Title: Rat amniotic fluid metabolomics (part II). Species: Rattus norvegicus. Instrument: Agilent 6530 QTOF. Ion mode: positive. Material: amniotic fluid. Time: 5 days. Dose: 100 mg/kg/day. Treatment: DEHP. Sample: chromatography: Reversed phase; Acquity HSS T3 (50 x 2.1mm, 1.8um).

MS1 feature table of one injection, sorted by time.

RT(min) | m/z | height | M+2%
22.73 | 389.232 | 7.4e3 | -
22.73 | 265.143 | 6.8e3 | -
22.73 | 243.134 | 3.3e3 | -
22.74 | 429.301 | 1.1e4 | -
22.74 | 209.116 | 9.1e3 | -
22.74 | 278.180 | 7.3e3 | -
22.74 | 214.917 | 4.2e3 | -
22.74 | 323.246 | 3.2e3 | -
22.74 | 319.679 | 3.0e3 | -
22.74 | 227.145 | 2.8e3 | -
22.74 | 600.414 | 2.3e3 | -
22.74 | 505.333 | 2.3e3 | -
22.74 | 622.389 | 2.2e3 | -
22.74 | 244.143 | 2.0e3 | -
22.74 | 570.367 | 1.9e3 | -
22.74 | 191.021 | 1.9e3 | -
22.75 | 438.289 | 7.4e3 | -
22.75 | 809.561 | 5.4e3 | -
22.75 | 460.804 | 3.6e3 | -
22.75 | 188.918 | 3.3e3 | -
22.75 | 233.118 | 3.1e3 | -
22.75 | 526.346 | 3.0e3 | -
22.75 | 308.194 | 2.7e3 | -
22.75 | 321.243 | 2.2e3 | -
22.75 | 358.702 | 2.0e3 | -
22.76 | 765.535 | 8.4e3 | -
22.76 | 186.118 | 5.9e3 | -
22.76 | 144.978 | 4.8e3 | -
22.76 | 504.328 | 4.3e3 | -
22.76 | 447.262 | 3.9e3 | -
22.76 | 303.205 | 3.6e3 | -
22.76 | 416.775 | 3.5e3 | -
22.76 | 607.379 | 3.3e3 | -
22.76 | 234.152 | 2.7e3 | -
22.76 | 853.589 | 2.7e3 | -
22.76 | 237.156 | 2.7e3 | -
22.76 | 394.765 | 2.7e3 | -
22.76 | 519.328 | 2.6e3 | -
22.76 | 158.999 | 2.6e3 | -
22.76 | 215.144 | 2.3e3 | -
22.76 | 475.304 | 2.0e3 | -
22.76 | 496.417 | 1.9e3 | -
22.78 | 242.211 | 8.6e3 | -
22.78 | 185.110 | 8.0e3 | -
22.78 | 212.641 | 6.2e3 | -
22.78 | 213.139 | 2.9e3 | -
22.78 | 509.345 | 2.0e3 | -
22.78 | 157.083 | 1.9e3 | -
22.78 | 328.146 | 1.9e3 | -
22.78 | 466.331 | 6.6e3 | -
22.78 | 252.642 | 6.4e3 | -
22.78 | 387.185 | 5.3e3 | -
22.78 | 127.970 | 5.1e3 | -
22.78 | 249.173 | 3.8e3 | -
22.78 | 386.246 | 2.5e3 | -
22.79 | 523.332 | 8.2e3 | -
22.79 | 214.141 | 6.4e3 | -
22.79 | 176.953 | 5.3e3 | -
22.79 | 167.064 | 5.1e3 | -
22.79 | 169.989 | 3.6e3 | -
22.79 | 146.958 | 2.8e3 | -
22.79 | 158.995 | 2.6e3 | -
22.79 | 648.628 | 2.1e3 | -
22.79 | 64.016 | 2.1e3 | -
22.79 | 112.987 | 2.0e3 | -
22.79 | 488.320 | 2.0e3 | -
22.79 | 92.474 | 1.9e3 | -
22.80 | 439.319 | 3.0e3 | -
22.80 | 347.256 | 2.1e3 | -
22.81 | 405.299 | 9.3e3 | -
22.82 | 365.268 | 6.1e3 | -
22.82 | 503.369 | 6.1e3 | -
22.82 | 687.322 | 5.6e3 | -
22.82 | 591.396 | 4.8e3 | -
22.82 | 425.154 | 3.2e3 | -
22.82 | 197.593 | 3.2e3 | -
22.82 | 148.101 | 3.1e3 | -
22.82 | 412.157 | 2.2e3 | -
22.83 | 356.191 | 1.2e4 | -
22.83 | 352.197 | 1.0e4 | -
22.83 | 363.183 | 1.0e4 | -
22.83 | 355.208 | 7.2e3 | -
22.83 | 352.265 | 6.1e3 | -
22.83 | 561.408 | 4.0e3 | -
22.83 | 601.447 | 3.9e3 | -
22.83 | 851.635 | 3.8e3 | -
22.83 | 757.545 | 3.7e3 | -
22.83 | 313.164 | 3.5e3 | -
22.83 | 358.189 | 2.7e3 | -
22.83 | 468.332 | 2.2e3 | -
22.83 | 563.419 | 2.1e3 | -
22.83 | 387.761 | 2.1e3 | -
22.83 | 338.337 | 2.0e3 | -
22.83 | 635.390 | 1.2e4 | -
22.83 | 491.371 | 1.2e4 | -
22.83 | 399.217 | 9.4e3 | -
22.83 | 538.378 | 8.7e3 | 36
22.83 | 327.222 | 8.6e3 | -
22.83 | 732.482 | 7.0e3 | 23
22.83 | 678.472 | 6.0e3 | -
